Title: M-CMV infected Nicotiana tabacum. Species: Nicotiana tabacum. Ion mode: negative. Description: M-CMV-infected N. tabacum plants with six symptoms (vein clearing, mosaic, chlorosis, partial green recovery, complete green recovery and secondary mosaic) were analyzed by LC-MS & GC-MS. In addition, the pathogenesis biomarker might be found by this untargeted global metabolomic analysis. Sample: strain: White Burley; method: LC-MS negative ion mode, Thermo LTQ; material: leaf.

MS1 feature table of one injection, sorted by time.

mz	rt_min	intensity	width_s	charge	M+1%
201.1	3.96	2.5e3	3	-	-
468.5	3.96	1.1e3	7	-	-
838.3	3.96	7.7e2	2	-	-
723.3	3.96	7.5e2	10	-	-
517.3	3.96	1.7e3	4	1	45
300.4	3.96	1.3e3	2	-	-
440.9	3.96	1.0e3	4	-	-
385.2	3.96	8.9e2	7	-	-
365.3	3.96	8.1e2	6	-	-
662.8	3.96	6.7e2	5	-	-
280.6	3.97	1.5e3	4	-	-
372.7	3.97	1.5e3	5	-	-
601.4	3.97	1.4e3	3	1	56
379.1	3.97	1.0e3	4	-	-
308.8	3.97	7.8e2	2	-	-
395.8	3.97	7.6e2	3	-	-
394.4	3.97	7.3e2	8	-	-
266.7	3.98	1.3e3	3	-	-
176.1	3.98	9.0e2	16	-	-
287.0	3.98	7.8e2	11	-	-
306.8	3.98	7.7e2	4	-	-
286.5	3.98	7.0e2	3	-	-
290.1	3.99	1.4e3	3	-	-
864.4	3.99	7.7e2	3	-	-
997.0	3.99	6.8e2	2	-	-
289.2	4.00	3.2e3	2	-	-
841.4	4.00	2.0e3	2	1	63
818.6	4.00	1.7e3	3	-	-
489.4	4.00	1.2e3	2	-	-
409.2	4.00	1.2e3	6	-	-
315.5	4.00	1.2e3	3	-	-
345.1	4.00	9.7e2	7	-	-
469.4	4.00	9.4e2	3	-	-
579.5	4.00	8.5e2	18	-	-
626.4	4.00	7.3e2	4	-	-
595.5	4.00	6.9e2	5	-	-
805.4	4.01	3.1e3	2	1	51
228.3	4.01	1.9e3	14	-	-
264.1	4.01	9.0e2	7	-	-
434.5	4.01	7.8e2	10	-	-
563.3	4.01	7.3e2	4	-	-
304.6	4.01	7.0e2	8	-	-
387.1	4.01	2.5e3	3	-	-
661.2	4.01	7.3e2	4	-	-
310.1	4.02	5.3e3	2	-	-
481.3	4.02	3.7e3	2	-	-
312.2	4.02	2.6e3	2	-	-
889.2	4.02	1.4e3	2	-	-
479.2	4.02	1.1e3	2	-	-
634.4	4.02	9.2e2	5	-	-
353.0	4.02	7.6e2	3	-	-
291.2	4.03	3.2e3	2	1	26
111.1	4.03	2.4e3	9	-	-
250.2	4.03	2.1e3	8	-	-
474.4	4.03	1.2e3	3	-	-
485.2	4.03	1.1e3	3	-	-
370.5	4.03	1.1e3	3	-	-
110.1	4.03	1.1e3	3	-	-
407.2	4.03	8.5e2	6	-	-
659.4	4.03	7.8e2	6	-	-
535.8	4.03	7.7e2	6	-	-
333.3	4.03	7.6e2	9	-	-
314.3	4.03	7.6e2	2	-	-
701.9	4.03	7.5e2	4	-	-
277.2	4.04	2.7e3	2	-	-
451.2	4.04	1.5e3	2	1	30
372.6	4.04	1.4e3	5	-	-
499.0	4.04	1.2e3	3	-	-
591.3	4.04	7.0e2	17	-	-
475.4	4.04	6.7e2	5	-	-
472.4	4.05	2.1e3	4	-	-
491.3	4.05	1.9e3	5	1	48
673.2	4.05	1.8e3	2	1	50
406.3	4.05	1.2e3	5	-	-
408.4	4.05	8.0e2	6	-	-
449.1	4.05	7.5e2	4	-	-
430.5	4.05	6.8e2	6	-	-
395.2	4.05	2.5e3	2	1	41
306.2	4.05	9.7e2	4	-	-
338.9	4.05	9.1e2	5	-	-
520.6	4.05	7.7e2	2	-	-
309.1	4.05	7.1e2	6	-	-
250.9	4.06	2.7e3	19	-	-
315.1	4.06	1.6e3	2	-	-
564.3	4.06	1.4e3	2	-	-
967.4	4.06	1.2e3	4	1	71
607.4	4.06	8.9e2	5	-	-
448.3	4.06	8.1e2	7	-	-
577.5	4.06	7.7e2	11	-	-
707.3	4.06	7.6e2	9	1	59
477.5	4.06	7.4e2	8	-	-
286.7	4.06	7.4e2	3	-	-
552.4	4.06	7.2e2	8	-	-
446.8	4.06	7.2e2	2	-	-
661.8	4.06	6.9e2	6	-	-
781.4	4.06	6.9e2	3	-	-
465.5	4.06	6.8e2	2	-	-
265.1	4.07	2.6e3	3	-	-
264.4	4.07	1.7e3	4	-	-
366.2	4.07	9.8e2	3	-	-
305.2	4.07	9.4e2	4	-	-
298.3	4.07	9.1e2	28	-	-
509.8	4.07	8.0e2	2	-	-
398.7	4.07	7.7e2	5	-	-
515.5	4.07	7.7e2	2	-	-
837.5	4.07	7.4e2	4	-	-
619.4	4.07	7.3e2	6	-	-
422.5	4.07	6.7e2	7	-	-
349.1	4.08	1.3e3	3	-	-
769.5	4.08	9.5e2	7	-	-
303.2	4.08	9.4e2	3	-	-
348.2	4.08	7.7e2	14	-	-
651.5	4.08	7.5e2	3	1	51
603.2	4.08	6.9e2	3	-	-
356.5	4.09	1.2e3	3	-	-
281.2	4.09	3.7e3	6	1	23
282.1	4.09	1.4e3	3	-	-
759.5	4.09	1.0e3	4	-	-
388.5	4.09	9.2e2	9	-	-
338.3	4.09	8.4e2	12	-	-
384.6	4.09	7.6e2	3	-	-
584.7	4.09	7.3e2	3	-	-
714.5	4.10	1.4e3	3	-	-
474.7	4.10	1.1e3	2	-	-
339.3	4.10	1.1e3	7	-	-
238.5	4.10	1.0e3	3	-	-
272.4	4.10	1.0e3	4	-	-
597.3	4.10	1.0e3	4	1	59
365.2	4.10	9.7e2	9	-	-
399.4	4.10	9.4e2	7	-	-
716.3	4.10	7.5e2	5	-	-
272.9	4.11	1.2e3	8	-	-
314.6	4.11	1.1e3	4	-	-
381.1	4.11	7.2e2	6	-	-
344.7	4.11	6.7e2	3	-	-
565.3	4.12	7.8e2	5	-	-
440.2	4.12	7.7e2	7	-	-
443.3	4.12	7.1e2	2	-	-
425.0	4.12	6.7e2	12	-	-
86.2	4.13	1.7e3	7	-	-
267.1	4.13	1.4e3	19	-	-
294.2	4.13	8.7e2	3	-	-
473.5	4.13	8.7e2	5	-	-
375.3	4.13	7.4e2	5	-	-
715.1	4.13	2.0e3	1	-	-
345.3	4.13	1.6e3	4	-	-
447.3	4.13	1.3e3	2	-	-
433.2	4.13	9.8e2	3	-	-
493.4	4.13	8.9e2	3	-	-
691.3	4.13	8.6e2	8	1	43
494.7	4.13	7.8e2	4	-	-
393.1	4.13	7.3e2	2	-	-
263.2	4.14	2.5e3	2	-	-
311.3	4.14	2.0e3	2	-	-
635.4	4.14	9.8e2	4	1	51
391.0	4.14	8.5e2	8	-	-
378.3	4.14	7.0e2	7	-	-
712.5	4.15	1.9e3	6	-	-
909.8	4.15	1.1e3	5	-	-
572.2	4.15	7.2e2	6	-	-
849.4	4.16	4.1e3	2	1	49
317.6	4.16	3.7e3	4	-	-
910.8	4.16	1.5e3	2	-	-
869.1	4.16	1.3e3	3	-	-
705.5	4.16	1.1e3	3	-	-
871.3	4.16	1.0e3	5	-	-
470.3	4.16	8.9e2	3	-	-
333.2	4.16	7.2e2	4	-	-
204.2	4.16	4.7e3	2	-	-
239.1	4.16	2.7e3	2	-	-
218.1	4.16	2.4e3	2	-	-
271.1	4.16	1.5e3	3	-	-
449.3	4.16	1.3e3	3	-	-
867.9	4.16	8.8e2	4	-	-
535.3	4.16	8.3e2	2	-	-
501.8	4.16	6.7e2	4	-	-
365.1	4.17	3.6e3	2	-	-
316.2	4.17	3.2e3	3	-	-
843.4	4.17	1.8e3	3	-	-
391.4	4.17	1.3e3	3	-	-
943.3	4.17	1.3e3	3	-	-
895.3	4.17	7.4e2	5	-	-
842.0	4.17	7.2e2	2	-	-
411.0	4.18	5.1e3	3	1	39
678.6	4.18	3.3e3	2	-	-
341.0	4.18	2.7e3	2	1	37
699.5	4.18	1.5e3	3	1	51
379.1	4.18	1.1e3	14	-	-
560.9	4.18	9.9e2	3	-	-
531.3	4.18	8.7e2	6	-	-
514.2	4.18	8.5e2	2	-	-
154.3	4.19	5.4e3	2	-	-
472.4	4.19	1.9e3	2	-	-
432.9	4.19	1.8e3	3	-	-
434.0	4.19	1.1e3	1	-	-
713.5	4.19	1.1e3	2	-	-
532.8	4.19	1.1e3	6	-	-
724.3	4.19	8.9e2	2	-	-
388.2	4.19	7.9e2	12	-	-
701.4	4.19	7.0e2	5	-	-
